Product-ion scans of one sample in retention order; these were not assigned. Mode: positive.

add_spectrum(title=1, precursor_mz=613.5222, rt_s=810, peaks=[(271.049, 139), (313.121, 685), (314.097, 232), (331.089, 999), (332.148, 156), (415.180, 187), (437.397, 168), (513.190, 169), (549.273, 181), (568.193, 170), (571.250, 143), (577.144, 197), (578.288, 163), (594.428, 265), (595.324, 535), (596.311, 315), (597.475, 395), (611.437, 234)])

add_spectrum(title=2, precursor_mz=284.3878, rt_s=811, peaks=[(121.055, 136), (139.001, 62), (149.033, 76), (153.137, 190), (162.928, 53), (181.104, 55), (185.019, 62), (200.142, 52), (209.080, 110), (214.235, 78), (226.094, 93), (227.091, 108), (241.178, 55), (247.191, 603), (248.277, 191), (264.774, 63), (265.230, 999), (266.165, 126)])

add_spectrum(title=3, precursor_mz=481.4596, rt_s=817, peaks=[(197.024, 348), (201.026, 244), (227.097, 941), (283.166, 233), (296.282, 265), (312.347, 411), (340.416, 999), (341.417, 282), (383.310, 195), (404.957, 235), (435.261, 207), (437.264, 338), (439.115, 252), (461.369, 189), (462.214, 183), (463.370, 425), (464.361, 296), (479.306, 194)])

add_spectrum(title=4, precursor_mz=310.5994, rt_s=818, peaks=[(123.142, 65), (128.036, 72), (135.117, 205), (142.090, 74), (149.126, 208), (163.121, 152), (165.197, 90), (170.108, 78), (177.161, 136), (179.071, 76), (205.103, 69), (247.263, 88), (254.222, 103), (269.210, 81), (275.256, 999), (276.213, 122), (293.232, 796), (294.175, 117)])

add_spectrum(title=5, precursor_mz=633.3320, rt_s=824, peaks=[(499.183, 39), (601.210, 999), (602.218, 340), (603.167, 128), (631.439, 63)])

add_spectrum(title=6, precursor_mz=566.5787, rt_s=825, peaks=[(254.108, 38), (341.333, 686), (342.303, 157), (359.302, 49), (385.846, 52), (386.270, 49), (387.251, 999), (387.711, 398), (388.209, 452), (388.742, 113), (389.208, 36), (415.237, 47), (417.208, 20), (433.279, 20), (507.211, 98), (508.255, 24), (509.198, 40)])

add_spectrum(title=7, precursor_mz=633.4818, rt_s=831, peaks=[(296.097, 47), (333.162, 73), (334.138, 64), (341.392, 77), (482.742, 51), (499.206, 61), (573.402, 114), (574.371, 53), (601.194, 999), (602.151, 328), (603.139, 166), (611.352, 65), (614.367, 90), (615.384, 173), (616.268, 55), (616.470, 53), (617.459, 50), (631.412, 411)])

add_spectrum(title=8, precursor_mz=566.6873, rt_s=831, peaks=[(283.331, 45), (327.161, 135), (341.298, 346), (342.204, 69), (356.919, 45), (387.224, 610), (387.700, 131), (388.221, 184), (435.212, 44), (447.304, 41), (463.313, 54), (507.183, 68), (509.277, 39), (547.378, 82), (548.435, 39), (549.027, 56), (549.430, 51), (551.350, 999)])

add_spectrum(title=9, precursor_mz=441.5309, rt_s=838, peaks=[(161.085, 259), (175.162, 303), (189.129, 510), (191.177, 222), (205.102, 213), (216.058, 277), (233.130, 517), (235.072, 999), (245.187, 401), (261.163, 254), (271.181, 229), (287.210, 651), (394.259, 230), (421.472, 219), (422.180, 260), (423.058, 226), (423.308, 571), (424.168, 215)])

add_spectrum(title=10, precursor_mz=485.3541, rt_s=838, peaks=[(197.056, 110), (213.122, 76), (228.209, 35), (255.077, 999), (256.067, 79), (311.209, 86), (327.165, 43), (336.991, 51), (379.188, 74), (423.104, 48), (425.391, 71), (451.366, 49), (453.303, 33), (457.336, 35), (466.353, 49), (467.277, 126), (468.379, 75), (483.216, 61)])

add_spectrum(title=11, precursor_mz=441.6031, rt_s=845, peaks=[(177.144, 173), (187.061, 254), (189.170, 229), (213.044, 186), (226.091, 232), (233.131, 245), (235.047, 313), (287.289, 214), (299.222, 254), (311.274, 225), (327.265, 187), (331.089, 231), (405.254, 221), (408.308, 191), (422.246, 336), (423.256, 999), (424.341, 322), (425.275, 248)])

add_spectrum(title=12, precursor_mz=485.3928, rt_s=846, peaks=[(197.003, 140), (220.944, 128), (255.159, 999), (256.110, 238), (283.210, 188), (287.973, 138), (305.073, 142), (341.183, 165), (439.059, 192), (441.256, 154), (443.314, 125), (456.481, 144), (465.306, 247), (466.139, 134), (466.351, 243), (467.309, 330), (468.255, 319), (483.300, 233)])

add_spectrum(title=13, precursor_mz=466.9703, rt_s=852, peaks=[(155.033, 47), (185.079, 44), (197.018, 70), (239.097, 56), (270.284, 132), (271.120, 48), (283.226, 59), (309.109, 45), (311.065, 64), (409.235, 54), (421.270, 46), (432.678, 59), (447.094, 105), (447.417, 159), (447.965, 63), (448.349, 999), (449.334, 381), (450.194, 60)])

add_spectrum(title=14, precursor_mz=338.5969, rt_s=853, peaks=[(106.083, 55), (134.074, 999), (135.112, 96), (226.075, 53), (252.188, 46), (266.186, 256), (267.158, 535), (268.199, 87), (282.217, 46)])

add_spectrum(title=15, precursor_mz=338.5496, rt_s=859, peaks=[(106.049, 127), (111.095, 46), (120.006, 77), (134.073, 999), (135.080, 60), (169.934, 118), (222.813, 41), (226.223, 148), (253.208, 48), (254.158, 66), (266.161, 470), (267.155, 665), (268.216, 71), (280.202, 42), (282.104, 62), (282.297, 59), (283.238, 38), (319.380, 64)])

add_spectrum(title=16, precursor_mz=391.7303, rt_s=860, peaks=[(113.060, 45), (148.992, 999), (150.028, 89), (167.004, 219), (167.967, 26), (259.955, 30), (260.807, 40), (279.021, 323), (280.037, 39), (281.135, 27)])

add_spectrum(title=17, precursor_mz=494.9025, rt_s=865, peaks=[(242.238, 149), (268.291, 59), (270.311, 999), (271.302, 152), (272.204, 34), (298.305, 141), (299.362, 39), (368.366, 30), (451.085, 25), (452.272, 20), (477.364, 47)])

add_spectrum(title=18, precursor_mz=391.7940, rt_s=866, peaks=[(112.872, 45), (113.074, 45), (149.009, 999), (149.980, 104), (163.125, 49), (166.986, 247), (167.929, 40), (259.931, 29), (260.772, 70), (268.214, 32), (279.053, 402), (279.736, 21), (280.122, 52), (281.095, 34)])

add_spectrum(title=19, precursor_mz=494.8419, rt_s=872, peaks=[(206.147, 70), (242.248, 226), (255.035, 49), (270.299, 999), (270.749, 49), (271.342, 234), (283.069, 111), (298.328, 280), (299.374, 51), (299.960, 54), (350.346, 58), (389.428, 50), (411.089, 78), (451.542, 49), (460.296, 130), (475.411, 87), (477.354, 63), (478.506, 51)])

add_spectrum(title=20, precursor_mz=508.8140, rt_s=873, peaks=[(227.025, 146), (256.258, 619), (272.285, 73), (283.107, 127), (284.309, 999), (286.335, 63), (296.275, 98), (298.309, 619), (299.312, 219), (327.191, 84), (351.022, 66), (353.103, 78), (394.272, 64), (464.389, 180), (465.311, 139), (491.371, 462), (492.300, 148), (497.491, 88)])

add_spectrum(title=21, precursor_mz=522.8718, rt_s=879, peaks=[(268.303, 35), (270.285, 887), (271.326, 134), (272.291, 20), (296.338, 56), (298.316, 999), (299.267, 171)])

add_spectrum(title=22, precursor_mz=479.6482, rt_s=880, peaks=[(139.167, 60), (155.116, 29), (197.079, 999), (198.028, 171), (198.933, 38), (215.025, 30), (235.032, 55), (241.991, 25), (254.305, 34), (349.272, 27), (427.522, 26), (429.367, 40), (433.152, 35), (433.305, 28), (460.359, 40), (461.298, 57), (462.432, 118), (463.441, 33)])

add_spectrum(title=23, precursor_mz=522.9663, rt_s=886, peaks=[(270.323, 766), (271.300, 94), (296.369, 63), (297.333, 21), (298.322, 999), (299.278, 223), (505.171, 36)])

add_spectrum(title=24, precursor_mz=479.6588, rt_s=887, peaks=[(156.986, 75), (197.053, 999), (198.106, 141), (239.075, 64), (280.230, 73), (325.241, 91), (347.303, 67), (363.165, 58), (407.165, 55), (419.117, 90), (427.289, 90), (439.397, 88), (459.336, 82), (460.328, 110), (461.237, 184), (462.342, 149), (463.356, 143), (468.709, 67)])

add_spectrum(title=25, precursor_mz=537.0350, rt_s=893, peaks=[(156.084, 54), (197.067, 196), (212.993, 89), (255.078, 999), (256.177, 122), (271.332, 66), (284.303, 861), (285.277, 88), (296.357, 69), (298.301, 669), (299.353, 190), (466.538, 110), (489.219, 51), (490.285, 115), (491.357, 125), (492.243, 56), (502.272, 66), (520.426, 101)])

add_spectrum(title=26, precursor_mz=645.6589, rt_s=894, peaks=[(321.190, 897), (322.367, 540), (337.281, 565), (367.201, 504), (376.147, 434), (393.046, 745), (419.241, 451), (441.273, 763), (501.268, 504), (505.415, 440), (587.388, 956), (609.396, 750), (614.459, 483), (626.102, 836), (627.374, 433), (628.385, 999), (629.121, 674), (643.400, 431)])

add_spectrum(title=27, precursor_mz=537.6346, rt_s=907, peaks=[(197.056, 147), (213.039, 69), (255.136, 999), (256.110, 152), (491.411, 21), (492.336, 28), (520.336, 22)])

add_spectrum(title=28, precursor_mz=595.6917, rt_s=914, peaks=[(213.064, 34), (255.126, 288), (256.137, 50), (271.092, 209), (313.140, 999), (314.150, 118)])

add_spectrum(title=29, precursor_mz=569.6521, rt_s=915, peaks=[(213.054, 34), (255.105, 313), (256.079, 29), (271.109, 222), (272.099, 40), (313.145, 999), (314.149, 148)])

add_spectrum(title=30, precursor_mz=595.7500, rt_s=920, peaks=[(255.145, 295), (271.068, 155), (313.163, 999), (314.179, 167)])

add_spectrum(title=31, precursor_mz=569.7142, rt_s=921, peaks=[(213.020, 27), (247.272, 22), (255.134, 376), (256.081, 55), (271.104, 174), (272.106, 39), (283.088, 29), (313.135, 999), (314.121, 139), (349.169, 25), (371.214, 59), (411.425, 27), (432.397, 23), (494.366, 22), (535.351, 123), (550.422, 38), (553.282, 28), (558.897, 23)])

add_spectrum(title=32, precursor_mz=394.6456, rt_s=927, peaks=[(134.077, 999), (135.101, 96), (252.165, 42), (282.179, 80), (308.195, 37), (322.251, 324), (323.227, 416), (324.221, 66)])

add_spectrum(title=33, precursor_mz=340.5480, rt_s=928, peaks=[(101.979, 822), (109.111, 836), (116.119, 855), (121.053, 619), (125.045, 902), (135.173, 318), (149.022, 346), (172.185, 378), (186.084, 300), (189.209, 533), (211.991, 559), (228.212, 807), (242.248, 999), (251.178, 378), (256.022, 480), (270.320, 558), (284.326, 818), (297.366, 368)])

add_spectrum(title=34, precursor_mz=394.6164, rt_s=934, peaks=[(119.096, 26), (134.101, 999), (135.063, 85), (251.057, 40), (252.053, 23), (252.290, 21), (267.148, 65), (268.129, 125), (269.112, 61), (282.224, 71), (283.266, 31), (322.223, 406), (323.183, 452), (324.222, 77), (335.255, 24), (336.156, 39)])

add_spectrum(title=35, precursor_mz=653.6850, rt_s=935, peaks=[(271.131, 108), (313.189, 340), (314.206, 58), (329.149, 233), (330.155, 39), (331.068, 23), (371.199, 999), (372.211, 157)])

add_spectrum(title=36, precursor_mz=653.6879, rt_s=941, peaks=[(271.085, 62), (313.193, 307), (314.196, 32), (329.163, 160), (330.169, 22), (333.035, 23), (371.208, 999), (372.190, 145), (373.226, 26)])

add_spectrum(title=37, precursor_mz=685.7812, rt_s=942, peaks=[(268.897, 326), (329.866, 531), (337.151, 209), (356.055, 676), (429.262, 879), (431.258, 515), (511.522, 298), (514.742, 449), (515.309, 476), (544.428, 629), (615.367, 289), (616.975, 376), (639.147, 424), (640.278, 334), (649.293, 999), (656.115, 275), (666.428, 270), (667.334, 319)])

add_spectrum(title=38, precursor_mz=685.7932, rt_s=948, peaks=[(329.157, 151), (330.149, 44), (345.266, 38), (371.230, 350), (372.173, 111), (387.236, 207), (429.270, 999), (430.271, 209), (431.148, 43), (489.316, 119), (513.347, 45), (515.334, 114), (675.335, 35), (680.697, 58), (681.090, 54), (681.375, 82), (682.420, 38), (683.488, 46)])

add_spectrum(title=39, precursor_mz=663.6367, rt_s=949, peaks=[(336.171, 29), (405.225, 31), (489.370, 58), (495.225, 250), (496.233, 186), (497.231, 29), (519.348, 22), (534.379, 25), (549.302, 62), (551.284, 783), (552.248, 362), (553.312, 45), (607.321, 999), (608.355, 270), (609.219, 23), (645.262, 22)])

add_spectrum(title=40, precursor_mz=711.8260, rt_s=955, peaks=[(313.233, 26), (329.162, 120), (371.228, 388), (372.224, 60), (387.197, 267), (388.199, 43), (389.317, 20), (429.262, 999), (430.225, 169)])

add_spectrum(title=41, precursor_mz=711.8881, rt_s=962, peaks=[(313.189, 24), (329.185, 128), (371.247, 401), (372.244, 107), (387.174, 227), (388.214, 65), (429.231, 999), (430.267, 253), (431.292, 43)])

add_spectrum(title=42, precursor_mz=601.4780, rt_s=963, peaks=[(273.084, 40), (301.115, 29), (319.145, 62), (349.154, 999), (350.137, 75), (429.304, 67), (431.379, 28), (459.177, 32), (459.371, 52), (471.350, 55), (489.327, 28), (545.263, 59), (545.511, 44), (560.446, 28), (563.506, 34), (581.336, 29), (585.293, 37), (599.404, 395)])

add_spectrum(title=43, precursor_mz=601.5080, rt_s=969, peaks=[(265.214, 59), (269.037, 59), (323.039, 54), (329.188, 77), (349.168, 922), (350.097, 198), (371.277, 71), (429.158, 54), (429.477, 54), (434.741, 50), (459.334, 189), (460.302, 68), (475.421, 64), (545.399, 111), (546.455, 54), (581.426, 68), (583.254, 120), (599.422, 999)])

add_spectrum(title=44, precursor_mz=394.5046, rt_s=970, peaks=[(130.171, 73), (134.088, 999), (135.089, 123), (170.052, 55), (198.070, 67), (199.186, 44), (268.219, 89), (269.212, 88), (282.187, 442), (283.197, 95), (311.087, 55), (322.201, 337), (323.208, 520), (324.233, 70), (349.228, 61), (375.246, 55), (376.954, 65), (377.238, 104)])

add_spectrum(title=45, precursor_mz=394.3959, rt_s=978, peaks=[(134.076, 999), (135.126, 95), (251.131, 30), (252.147, 31), (268.106, 51), (279.054, 32), (282.214, 117), (302.190, 35), (309.215, 31), (311.208, 42), (322.221, 370), (323.239, 381), (324.328, 57), (348.246, 43), (349.168, 76), (365.142, 39), (375.259, 67), (377.229, 70)])

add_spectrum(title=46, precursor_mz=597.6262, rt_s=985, peaks=[(213.118, 29), (255.108, 246), (256.168, 39), (271.110, 192), (272.106, 24), (313.147, 999), (314.153, 130)])

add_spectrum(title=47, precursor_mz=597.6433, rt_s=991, peaks=[(213.075, 41), (255.112, 197), (256.079, 28), (271.132, 129), (273.116, 38), (313.170, 999), (314.192, 99), (314.960, 25), (317.142, 24), (340.310, 30), (357.178, 25), (373.116, 25), (425.164, 28), (521.350, 43), (553.266, 31), (578.337, 37), (578.560, 27), (581.445, 32)])

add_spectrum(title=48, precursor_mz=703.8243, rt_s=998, peaks=[(263.134, 120), (284.906, 62), (316.209, 45), (371.022, 40), (419.105, 469), (420.079, 107), (545.323, 34), (569.334, 999), (570.335, 206), (571.259, 23), (586.553, 30), (685.348, 96), (686.456, 26), (687.084, 33), (687.414, 39), (693.118, 45), (699.443, 111), (701.317, 82)])

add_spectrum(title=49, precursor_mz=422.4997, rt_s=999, peaks=[(134.074, 796), (135.077, 70), (148.063, 219), (195.054, 155), (196.067, 51), (239.119, 43), (260.252, 54), (274.175, 82), (294.183, 47), (296.189, 201), (322.207, 84), (323.164, 55), (336.215, 999), (337.234, 606), (338.236, 152), (350.238, 89), (377.184, 53), (420.337, 63)])

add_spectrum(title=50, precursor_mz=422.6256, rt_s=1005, peaks=[(118.049, 25), (134.100, 343), (135.054, 47), (148.091, 129), (149.154, 26), (195.056, 48), (252.174, 33), (296.196, 176), (297.176, 30), (321.066, 29), (322.198, 95), (323.181, 43), (336.254, 999), (337.275, 321), (338.289, 93), (350.263, 66), (351.215, 30), (392.275, 32)])

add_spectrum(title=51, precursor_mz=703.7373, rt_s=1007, peaks=[(419.089, 446), (420.123, 208), (529.345, 136), (542.834, 146), (552.241, 157), (569.273, 999), (570.310, 175), (577.161, 131), (611.306, 144), (617.468, 134), (654.334, 131), (658.248, 170), (668.429, 224), (684.422, 238), (685.391, 208), (686.325, 170), (690.584, 231), (701.377, 319)])

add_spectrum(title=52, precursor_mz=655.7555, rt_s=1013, peaks=[(237.065, 185), (237.994, 37), (271.145, 88), (311.071, 54), (313.157, 404), (314.166, 51), (329.199, 269), (330.124, 56), (371.176, 999), (372.192, 166), (384.986, 34), (592.346, 34), (606.224, 33), (606.964, 350), (607.928, 97), (624.046, 22), (639.362, 28)])

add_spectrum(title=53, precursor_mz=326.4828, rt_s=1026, peaks=[(125.032, 45), (174.843, 21), (186.154, 999), (187.222, 112), (201.959, 25), (239.029, 30), (239.181, 42), (299.093, 109)])

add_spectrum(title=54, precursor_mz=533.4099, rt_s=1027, peaks=[(195.102, 475), (196.997, 127), (251.008, 124), (331.145, 104), (337.057, 108), (337.208, 113), (397.267, 103), (400.191, 102), (422.323, 105), (459.251, 98), (467.177, 146), (491.358, 125), (513.233, 109), (513.708, 128), (514.350, 238), (515.299, 353), (516.470, 124), (531.337, 999)])

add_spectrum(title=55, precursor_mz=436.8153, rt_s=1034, peaks=[(134.067, 343), (135.053, 97), (148.049, 128), (195.115, 153), (310.237, 173), (336.229, 403), (337.281, 201), (350.266, 846), (351.276, 430), (364.289, 100), (388.376, 137), (391.188, 356), (400.354, 107), (406.369, 159), (408.435, 228), (409.465, 92), (418.430, 999), (419.391, 395)])

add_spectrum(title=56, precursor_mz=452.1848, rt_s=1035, peaks=[(134.086, 562), (190.097, 497), (191.111, 131), (210.143, 206), (306.170, 407), (307.221, 106), (308.235, 199), (312.321, 403), (313.354, 97), (321.093, 102), (322.240, 999), (323.193, 318), (338.228, 125), (378.263, 241), (379.276, 256), (394.290, 132), (435.255, 105), (450.314, 208)])

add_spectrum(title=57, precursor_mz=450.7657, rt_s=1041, peaks=[(134.083, 332), (190.134, 786), (191.135, 115), (194.132, 78), (210.107, 169), (266.189, 83), (282.158, 101), (306.170, 474), (307.175, 67), (312.363, 73), (322.214, 999), (323.216, 260), (338.213, 64), (378.317, 179), (379.321, 119), (394.304, 111), (432.336, 73), (433.369, 72)])

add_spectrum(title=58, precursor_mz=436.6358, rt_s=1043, peaks=[(134.096, 489), (135.096, 94), (148.134, 191), (195.053, 128), (317.088, 54), (322.234, 98), (323.300, 66), (336.284, 676), (337.269, 338), (338.278, 67), (350.235, 999), (351.268, 346), (364.259, 137), (378.219, 52), (391.000, 212), (400.473, 57), (418.383, 201), (419.339, 100)])

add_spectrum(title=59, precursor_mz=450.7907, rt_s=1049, peaks=[(134.076, 299), (190.113, 812), (210.095, 242), (306.185, 238), (310.256, 251), (312.381, 999), (322.211, 761), (323.217, 659), (337.090, 306), (350.413, 276), (378.263, 280), (379.276, 414), (380.289, 189), (394.327, 202), (399.368, 270), (401.397, 444), (432.313, 465), (434.341, 226)])

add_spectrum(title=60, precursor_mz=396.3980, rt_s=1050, peaks=[(128.083, 82), (134.089, 313), (135.064, 49), (251.138, 47), (269.289, 45), (284.237, 77), (297.085, 76), (311.054, 97), (322.281, 71), (323.222, 105), (324.208, 111), (327.124, 55), (340.338, 999), (341.317, 196), (348.208, 35), (377.307, 128), (380.147, 50), (394.196, 81)])

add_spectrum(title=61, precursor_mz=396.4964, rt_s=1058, peaks=[(130.160, 797), (134.123, 999), (135.081, 332), (284.201, 216), (293.270, 298), (297.355, 165), (311.167, 614), (312.139, 341), (323.344, 489), (324.220, 419), (325.207, 251), (340.318, 707), (349.257, 279), (372.744, 153), (377.223, 530), (378.263, 316), (390.085, 153), (394.310, 763)])

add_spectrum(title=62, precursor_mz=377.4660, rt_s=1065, peaks=[(159.115, 100), (171.103, 105), (183.129, 198), (195.064, 137), (197.021, 81), (209.151, 98), (223.110, 105), (225.124, 94), (237.050, 97), (251.149, 415), (253.111, 335), (269.214, 110), (279.203, 100), (283.193, 194), (293.191, 999), (297.225, 122), (307.161, 228), (340.147, 87)])

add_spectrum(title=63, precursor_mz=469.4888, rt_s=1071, peaks=[(300.193, 351), (327.146, 192), (328.159, 246), (329.123, 202), (335.126, 167), (337.088, 278), (338.081, 165), (339.128, 999), (340.102, 251), (341.063, 311), (364.206, 173), (385.234, 215), (406.224, 316), (413.764, 173), (420.252, 229), (420.753, 162), (427.759, 166), (434.272, 160)])

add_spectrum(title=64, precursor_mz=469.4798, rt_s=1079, peaks=[(300.282, 415), (328.138, 220), (328.705, 309), (329.173, 334), (337.103, 407), (339.141, 999), (340.144, 298), (341.194, 378), (379.191, 232), (385.159, 257), (392.206, 200), (392.767, 254), (420.265, 195), (427.273, 271), (434.225, 181), (435.304, 188), (441.285, 248), (448.156, 256)])

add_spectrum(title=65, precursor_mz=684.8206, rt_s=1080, peaks=[(268.906, 110), (285.057, 30), (294.981, 23), (324.972, 27), (343.091, 22), (355.028, 240), (356.046, 51), (357.038, 42), (358.919, 32), (359.929, 51), (374.451, 31), (374.970, 27), (394.656, 22), (429.030, 999), (429.998, 280), (430.959, 102)])

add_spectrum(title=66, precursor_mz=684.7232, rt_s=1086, peaks=[(268.930, 41), (355.013, 249), (356.019, 69), (357.056, 32), (358.947, 52), (359.955, 43), (360.820, 37), (375.223, 23), (429.028, 999), (429.990, 267), (430.992, 101), (664.572, 37), (666.637, 45), (675.985, 23)])

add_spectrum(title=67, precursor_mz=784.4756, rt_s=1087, peaks=[(373.298, 510), (502.255, 551), (599.457, 537), (603.286, 639), (693.214, 578), (723.452, 778), (744.054, 668), (752.553, 579), (752.960, 620), (754.900, 595), (761.283, 518), (764.481, 526), (764.947, 999), (765.790, 775), (772.022, 527), (775.438, 678), (775.930, 654), (778.892, 794)])

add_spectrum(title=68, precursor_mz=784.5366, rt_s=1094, peaks=[(502.282, 999), (599.361, 458), (714.154, 465), (719.602, 380), (722.479, 343), (735.046, 380), (744.392, 342), (744.984, 475), (758.688, 557), (764.124, 526), (764.375, 328), (765.084, 464), (765.348, 341), (766.128, 388), (767.149, 692), (774.753, 607), (778.604, 464), (779.434, 463)])

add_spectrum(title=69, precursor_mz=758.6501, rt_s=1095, peaks=[(266.919, 366), (298.975, 507), (304.999, 285), (307.233, 357), (429.065, 671), (430.070, 993), (502.953, 555), (575.547, 288), (659.393, 482), (664.312, 517), (710.356, 999), (711.271, 293), (717.717, 329), (734.029, 302), (736.929, 489), (738.497, 703), (739.078, 445), (739.628, 301)])

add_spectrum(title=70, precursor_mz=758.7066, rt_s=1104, peaks=[(313.263, 297), (428.931, 329), (573.556, 278), (666.420, 329), (696.245, 295), (699.168, 323), (711.559, 408), (712.518, 372), (715.358, 305), (716.789, 304), (721.693, 283), (722.796, 425), (734.834, 311), (736.285, 455), (738.454, 999), (739.638, 318), (756.241, 403), (756.588, 320)])

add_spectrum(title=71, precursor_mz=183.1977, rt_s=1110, peaks=[(111.053, 112), (113.049, 235), (119.084, 79), (123.044, 157), (133.028, 72), (139.034, 252), (141.920, 337), (143.897, 76), (147.115, 128), (159.856, 330), (163.078, 999), (163.928, 538), (165.075, 590), (180.869, 74)])

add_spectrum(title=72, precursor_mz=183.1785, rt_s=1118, peaks=[(121.018, 150), (123.990, 119), (129.053, 225), (138.952, 281), (141.909, 871), (159.941, 448), (163.020, 999), (163.866, 499), (164.980, 689), (168.991, 210), (171.835, 149), (180.901, 277)])

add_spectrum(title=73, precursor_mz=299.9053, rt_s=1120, peaks=[(123.036, 558), (165.067, 267), (179.993, 363), (200.008, 288), (207.945, 453), (209.957, 711), (218.959, 330), (227.833, 537), (238.886, 613), (254.919, 378), (256.031, 191), (276.884, 459), (279.828, 691), (280.113, 999), (280.892, 259), (282.016, 468), (283.937, 212), (297.799, 213)])

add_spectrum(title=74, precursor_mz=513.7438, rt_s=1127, peaks=[(448.809, 767), (465.773, 564), (470.701, 466), (484.972, 577), (485.710, 780), (486.775, 636), (486.984, 644), (487.329, 544), (491.457, 686), (493.008, 554), (493.764, 548), (504.466, 659), (505.114, 599), (505.445, 460), (506.343, 999), (506.888, 518), (507.684, 574), (508.101, 454)])

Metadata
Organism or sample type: Fungi
MS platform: amaZon X
Preparation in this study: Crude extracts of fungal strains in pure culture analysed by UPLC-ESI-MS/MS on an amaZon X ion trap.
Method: UPLC-ESI-MS/MS, amaZon X
Setting: root endosphere isolate
Material: crude extract of pure fungal culture
Project: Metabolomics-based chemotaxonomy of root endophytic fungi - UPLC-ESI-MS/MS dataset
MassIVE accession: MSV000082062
